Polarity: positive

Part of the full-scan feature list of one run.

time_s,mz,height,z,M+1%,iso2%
57,797.138,8.9e1,1,27,-
57,118.086,3.4e2,-,-,-
57,623.065,2.0e2,1,23,-
57,859.125,1.1e2,-,-,-
57,244.996,8.7e1,-,-,-
58,280.949,1.2e2,-,-,-
58,277.035,3.4e2,-,-,-
58,165.056,1.8e2,-,-,-
58,517.012,1.6e2,-,-,-
58,123.046,1.5e2,-,-,-
58,247.046,8.1e1,-,-,-
58,565.063,6.9e1,-,-,-
67,230.992,7.6e1,-,-,-
75,276.122,1.6e2,-,-,-
79,514.135,6.5e1,-,-,-
79,152.059,8.1e1,-,-,-
80,348.071,8.5e2,1,21,-
80,118.088,2.5e2,-,-,-
80,484.118,2.3e2,-,-,-
80,277.032,1.7e2,-,-,-
80,364.068,1.2e2,-,-,-
80,146.095,9.9e1,-,-,-
80,161.094,9.0e1,-,-,-
80,219.117,6.9e1,-,-,-
85,150.060,1.8e2,-,-,-
87,133.034,9.4e1,-,-,-
89,438.987,6.6e1,-,-,-
90,242.994,2.3e2,-,-,-
90,169.015,1.6e2,-,-,-
90,449.977,7.6e1,-,-,-
91,449.982,6.8e1,-,-,-
93,393.990,1.5e2,-,-,-
93,437.980,1.4e2,-,-,-
93,438.986,1.1e2,-,-,-
93,139.005,1.1e2,-,-,-
95,381.080,6.7e1,-,-,-
102,337.095,1.4e2,-,-,-
107,165.054,5.0e2,1,14,-
107,123.044,3.8e2,1,13,-
108,643.175,3.1e2,1,27,13
108,330.064,1.3e2,-,-,-
108,323.088,7.2e1,-,-,-
108,322.087,3.6e2,2,27,-
109,332.139,2.2e2,-,-,-
110,113.036,1.0e2,-,-,-
111,229.160,8.0e1,-,-,-
112,241.160,6.6e1,-,-,-
112,183.087,1.2e2,-,-,-
112,147.047,1.0e2,-,-,-
112,166.064,6.5e1,-,-,-
113,182.078,7.2e2,-,-,-
113,136.076,2.7e2,1,13,-
113,307.083,2.1e2,2,28,-
113,346.059,2.0e2,-,-,-
113,613.164,1.9e2,-,-,-
113,269.165,1.1e2,-,-,-
113,408.004,9.6e1,-,-,-
113,101.024,1.4e2,-,-,-
113,289.976,7.6e1,-,-,-
118,269.112,5.1e2,1,20,-
118,136.063,3.6e2,-,-,-
122,133.107,9.3e1,1,16,-
122,132.098,6.8e2,-,-,-
122,152.058,2.0e2,1,11,-
122,284.102,1.6e2,-,-,-
129,229.158,1.3e2,-,-,-
130,261.149,1.3e2,1,15,-
131,158.963,8.2e1,-,-,-
131,481.113,7.9e1,-,-,-
132,568.142,1.7e2,1,30,14
134,158.965,7.5e1,-,-,-
136,351.108,7.0e1,-,-,-
137,538.129,2.2e2,1,26,-
143,217.157,9.6e1,-,-,-
145,321.102,7.6e1,-,-,-
147,247.133,1.3e2,-,-,-
150,349.995,9.0e1,-,-,-
152,120.074,7.9e2,-,-,-
153,167.091,2.7e2,-,-,-
153,121.085,2.0e2,-,-,-
155,311.128,9.5e1,1,21,-
155,179.069,6.8e1,-,-,-
156,368.102,1.1e2,-,-,-
158,384.119,2.8e2,-,-,-
158,370.006,8.1e1,-,-,-
158,155.036,6.6e1,-,-,-
159,203.143,1.1e2,-,-,-
159,261.046,8.6e1,-,-,-
159,195.127,1.3e2,-,-,-
159,217.109,8.6e1,-,-,-
160,281.153,1.5e2,-,-,-
162,220.119,4.5e2,1,16,-
163,219.136,2.8e2,-,-,-
170,219.054,1.5e2,-,-,-
171,203.141,2.3e2,-,-,-
171,233.153,1.5e2,-,-,-
173,189.124,7.2e1,-,-,-
174,360.216,6.7e1,-,-,-
175,474.175,7.8e2,-,-,-
175,350.073,8.5e1,-,-,-
176,319.144,9.2e1,-,-,-
177,158.967,9.3e1,-,-,-
181,261.137,1.3e2,-,-,-
181,277.110,7.1e1,-,-,-
182,239.152,2.5e2,-,-,-
183,501.127,3.3e2,-,-,-
185,231.175,1.5e2,-,-,-
185,253.124,1.0e2,-,-,-
186,235.145,3.5e2,1,18,-
187,757.182,2.3e2,1,40,-
188,265.163,6.7e1,-,-,-
188,448.194,9.8e2,-,-,-
188,886.218,9.5e1,1,39,-
189,700.156,2.1e2,-,-,-
189,701.169,7.9e1,-,-,-
191,205.098,5.0e2,-,-,-
191,189.072,2.5e2,-,-,-
192,206.105,1.3e2,-,-,-
192,593.201,2.4e2,-,-,-
193,353.093,9.2e1,1,19,-
194,307.171,2.0e2,-,-,-
195,561.246,4.7e2,1,26,-
196,727.213,9.1e1,1,34,-
198,359.232,1.5e2,-,-,-
200,305.164,1.7e2,-,-,-
200,261.149,1.4e2,-,-,-
200,321.137,7.2e1,-,-,-
200,265.159,1.5e2,-,-,-
201,231.173,4.0e2,-,-,-
201,730.171,6.5e1,-,-,-
203,599.170,8.0e1,-,-,-
204,551.925,6.5e1,3,80,-
208,787.230,7.5e1,-,-,-
209,316.223,7.8e1,-,-,-
213,457.114,1.0e2,-,-,-
213,334.042,7.5e1,-,-,-
216,693.085,2.0e2,1,30,-
216,613.138,1.7e2,1,30,-
216,563.138,1.2e2,-,-,-
216,582.157,2.5e3,1,33,7
216,327.205,2.6e2,-,-,-
216,1162.304,2.2e2,1,44,-
216,344.231,1.7e2,-,-,-
216,580.149,1.5e2,-,-,-
216,1215.220,7.5e1,-,-,-
216,607.611,7.3e1,2,120,-
217,436.181,1.1e2,-,-,-
217,495.301,9.2e1,1,32,-
217,349.265,6.9e1,-,-,-
218,438.195,1.5e2,-,-,-
219,177.057,2.0e2,1,15,-
219,727.212,1.3e2,-,-,-
220,467.121,6.9e1,-,-,-
221,293.120,7.7e1,-,-,-
221,452.171,6.9e1,-,-,-
222,401.164,1.6e2,-,-,-
223,743.208,1.4e2,1,44,-
226,158.963,9.6e1,-,-,-
226,595.168,2.3e2,1,35,-
227,265.159,1.4e2,-,-,-
227,1214.208,1.5e2,1,107,51
228,582.155,5.1e3,1,37,9
228,1161.302,6.4e2,-,-,-
228,1741.434,6.1e2,1,86,41
228,579.135,2.6e2,-,-,-
228,563.141,2.5e2,1,29,-
228,1163.298,1.6e2,-,-,-
228,582.875,1.5e2,-,-,-
228,1214.223,1.4e2,1,112,54
228,607.610,7.8e1,-,-,-
228,585.338,7.0e1,-,-,-
228,585.012,6.7e1,-,-,-
228,580.144,2.7e2,-,-,-
228,613.144,1.9e2,-,-,-
228,293.121,1.5e2,-,-,-
228,423.189,9.8e1,-,-,-
229,608.110,1.1e2,1,40,-
230,393.217,7.0e1,-,-,-
230,388.258,1.7e2,-,-,-
230,371.232,1.4e2,-,-,-
231,408.183,7.6e1,-,-,-
232,634.067,8.0e1,-,-,-
232,1145.309,2.6e2,-,-,-
232,547.153,1.5e2,-,-,-
232,422.164,7.4e1,-,-,-
233,566.160,2.7e3,1,30,7
233,1130.303,7.3e1,-,-,-
233,233.088,1.2e2,-,-,-
235,385.136,8.9e1,-,-,-
235,611.151,6.3e3,-,-,-
235,612.169,2.4e3,1,31,8
235,610.152,1.6e2,-,-,-
235,449.113,1.5e2,1,27,-
235,664.078,1.4e2,-,-,-
235,665.081,1.1e2,1,37,-
235,1221.326,1.0e2,1,50,-
235,1274.239,7.6e1,-,-,-
236,643.159,1.3e2,-,-,-
236,515.141,2.2e2,-,-,-
238,727.213,3.6e2,-,-,-
238,640.271,7.5e1,-,-,-
239,291.178,1.0e2,-,-,-
240,595.171,3.2e2,1,35,-
240,337.061,1.3e2,-,-,-
241,191.145,7.7e1,-,-,-
242,209.154,1.1e2,-,-,-
242,442.139,6.7e1,-,-,-
243,432.281,1.2e2,-,-,-
243,272.114,6.5e1,-,-,-
243,1182.222,1.8e2,1,89,47
243,452.230,1.3e2,-,-,-
243,1747.381,9.6e1,1,71,-
244,567.159,2.1e3,1,22,-
244,1693.456,7.3e2,1,91,46
244,1129.308,6.0e2,1,59,-
244,547.146,4.7e2,1,30,-
244,245.188,2.8e2,-,-,-
244,566.681,2.1e2,-,-,-
244,566.864,2.0e2,-,-,-
244,567.835,2.0e2,-,-,-
244,568.308,1.4e2,-,-,-
244,567.520,1.3e2,-,-,-
244,1977.035,1.2e2,-,-,-
245,956.133,1.3e2,-,-,-
245,340.074,9.5e2,-,-,-
245,1294.198,9.6e1,1,88,-
246,730.050,1.9e2,-,-,-
246,727.215,1.6e2,1,32,-
246,434.021,9.1e1,-,-,-
246,304.169,8.8e1,-,-,-
246,437.995,8.7e1,-,-,-
246,611.167,3.0e2,1,29,-
246,470.257,9.6e1,-,-,-
247,322.183,9.6e1,-,-,-
247,450.114,6.6e2,1,28,-
249,618.069,9.3e1,-,-,-
249,1693.458,1.5e2,1,98,-
250,565.131,6.5e3,-,-,-
250,566.162,3.8e3,1,32,-
250,547.148,3.6e2,1,30,-
250,1129.315,2.6e2,1,52,-
250,1182.215,1.3e2,1,92,-
250,567.350,9.0e1,2,106,-
250,592.115,7.5e1,-,-,-
253,595.166,2.6e3,1,32,-
254,634.225,7.1e1,-,-,-
254,476.310,1.1e2,-,-,-
257,649.088,1.4e2,-,-,-
257,596.173,2.9e3,1,30,-
257,433.116,2.3e2,-,-,-
257,648.082,1.6e2,-,-,-
257,1242.247,1.1e2,-,-,-
257,470.257,8.3e1,-,-,-
260,279.177,8.1e1,-,-,-
260,480.222,1.4e3,1,30,8
263,758.205,3.4e3,1,32,8
263,179.071,1.2e2,-,-,-
263,197.085,9.0e1,-,-,-
263,1513.392,7.5e1,-,-,-
263,755.186,6.7e1,-,-,-
264,771.218,7.3e1,-,-,-
265,787.207,7.9e3,1,37,13
265,463.123,1.0e2,-,-,-
265,841.132,7.6e1,-,-,-
265,626.185,2.7e3,1,32,7
265,482.239,9.2e2,1,29,-
265,819.202,1.0e2,-,-,-
265,678.090,9.5e1,-,-,-
265,1411.383,7.4e1,-,-,-
266,219.105,1.2e2,-,-,-
267,535.146,1.2e3,1,32,-
268,481.229,3.5e2,-,-,-
269,579.174,1.2e2,1,38,-
269,496.222,1.0e2,-,-,-
269,737.083,8.4e1,-,-,-
269,611.162,8.1e1,-,-,-
270,482.240,6.9e2,1,29,-
270,771.218,9.1e1,1,67,-
271,565.163,1.0e2,1,36,-
271,683.148,1.7e3,1,36,-
271,653.141,2.2e2,-,-,-
272,715.135,1.5e2,1,33,-
272,332.223,9.7e1,-,-,-
273,433.117,5.8e2,1,28,-
273,279.175,1.7e2,1,16,-
274,757.197,1.8e2,-,-,-
274,496.222,1.2e2,1,31,-
274,758.211,8.4e1,-,-,-
275,611.172,6.7e1,-,-,-
275,577.166,9.2e1,-,-,-
277,347.171,1.2e2,-,-,-
278,339.073,5.4e2,-,-,-
279,669.169,1.6e2,-,-,-
279,137.060,7.3e1,-,-,-
279,503.191,1.6e3,1,31,7
279,311.130,3.6e2,1,25,-
279,323.129,2.7e2,-,-,-
279,538.232,2.3e2,-,-,-
279,520.194,2.0e2,1,34,-
279,342.143,9.8e1,-,-,-
280,757.201,6.7e2,1,37,12
280,593.152,3.3e2,1,30,-
280,358.147,1.2e2,1,38,-
280,539.243,6.5e1,-,-,-
280,787.212,2.0e2,-,-,-
280,788.226,7.8e1,-,-,-
281,609.189,7.4e1,-,-,-
281,147.044,3.4e2,1,15,-
282,331.156,2.1e2,-,-,-
283,463.127,5.7e2,1,23,-
284,449.112,4.1e2,-,-,-
284,831.249,7.4e1,1,51,-
286,321.063,2.6e2,-,-,-
289,595.167,1.7e2,-,-,-
290,147.045,1.6e2,-,-,-
291,802.231,4.2e3,1,35,10
291,741.203,6.1e3,1,38,12
291,177.057,9.2e1,-,-,-
292,493.135,1.2e3,1,30,-
292,331.081,9.8e2,1,23,-
292,1263.341,7.9e1,1,71,-
292,772.218,5.5e3,1,33,9
292,1541.419,1.0e2,1,106,-
292,773.760,8.7e1,-,-,-
293,775.216,1.5e2,-,-,-
293,825.135,1.1e2,-,-,-
294,655.188,8.8e2,1,33,10
294,385.132,2.1e2,-,-,-
294,509.134,1.4e2,-,-,-
295,347.079,2.1e2,1,18,-
296,207.070,1.5e2,-,-,-
297,567.173,1.0e2,1,44,-
297,579.177,7.5e1,-,-,-
298,495.134,8.7e1,-,-,-
298,355.120,1.0e2,-,-,-
299,182.193,9.9e1,-,-,-
299,671.194,2.2e2,-,-,-
300,595.172,1.9e2,1,30,-
301,207.101,6.8e1,-,-,-
301,189.090,8.0e1,-,-,-
301,649.254,7.4e1,-,-,-
302,569.318,1.9e2,2,56,-
302,639.191,2.3e3,1,37,10
302,237.117,6.8e1,-,-,-
303,609.187,1.8e2,-,-,-
305,347.080,1.2e2,-,-,-
305,577.155,1.5e3,1,27,10
305,509.130,1.1e2,-,-,-
307,625.179,6.3e2,1,36,-
307,741.204,1.0e3,1,38,11
309,801.225,3.1e2,1,39,-
310,771.216,9.4e2,1,38,13
310,772.216,3.8e2,1,31,9
310,799.182,9.4e1,-,-,-
310,799.190,8.8e1,-,-,-
312,357.139,1.7e2,1,35,-
312,503.193,1.7e2,1,30,-
314,209.154,8.0e1,-,-,-
314,353.087,7.0e2,-,-,-
314,354.095,1.5e2,-,-,-
314,401.160,6.9e1,-,-,-
315,401.165,6.5e1,-,-,-
315,859.192,1.2e3,1,47,14
317,1038.171,1.4e2,1,70,-
317,588.085,7.1e1,1,41,-
318,493.116,4.6e3,-,-,-
318,985.265,2.4e3,1,50,20
318,494.131,2.1e3,-,-,-
318,495.144,6.8e2,-,-,-
318,492.131,1.4e2,-,-,-
318,331.087,1.0e2,1,21,-
319,829.188,1.8e2,1,43,-
319,955.252,7.8e1,-,-,-
320,463.124,4.0e2,-,-,-
320,214.181,1.5e2,-,-,-
320,507.114,8.7e1,-,-,-
320,351.075,7.2e1,-,-,-
321,191.145,1.1e2,-,-,-
321,133.102,8.6e1,-,-,-
324,835.276,8.0e1,-,-,-
328,659.202,2.5e2,1,37,-
328,719.219,1.5e2,-,-,-
329,744.219,2.5e2,-,-,-
330,831.237,7.3e2,1,45,-
331,493.135,9.9e2,1,30,8
331,745.205,2.6e2,1,34,14
331,331.084,1.1e2,1,21,-
332,689.209,1.3e3,1,38,12
332,714.211,6.7e1,-,-,-
334,801.230,1.1e2,-,-,-
337,130.968,7.0e1,-,-,-
337,493.135,8.4e1,-,-,-
338,659.201,3.7e2,1,40,-
338,468.240,1.0e2,1,23,-
338,719.221,2.4e2,1,39,-
339,771.237,7.2e1,-,-,-
340,801.224,7.9e2,1,40,15
340,437.160,6.8e1,-,-,-
343,689.210,1.5e3,1,35,12
344,771.216,1.5e2,1,33,-
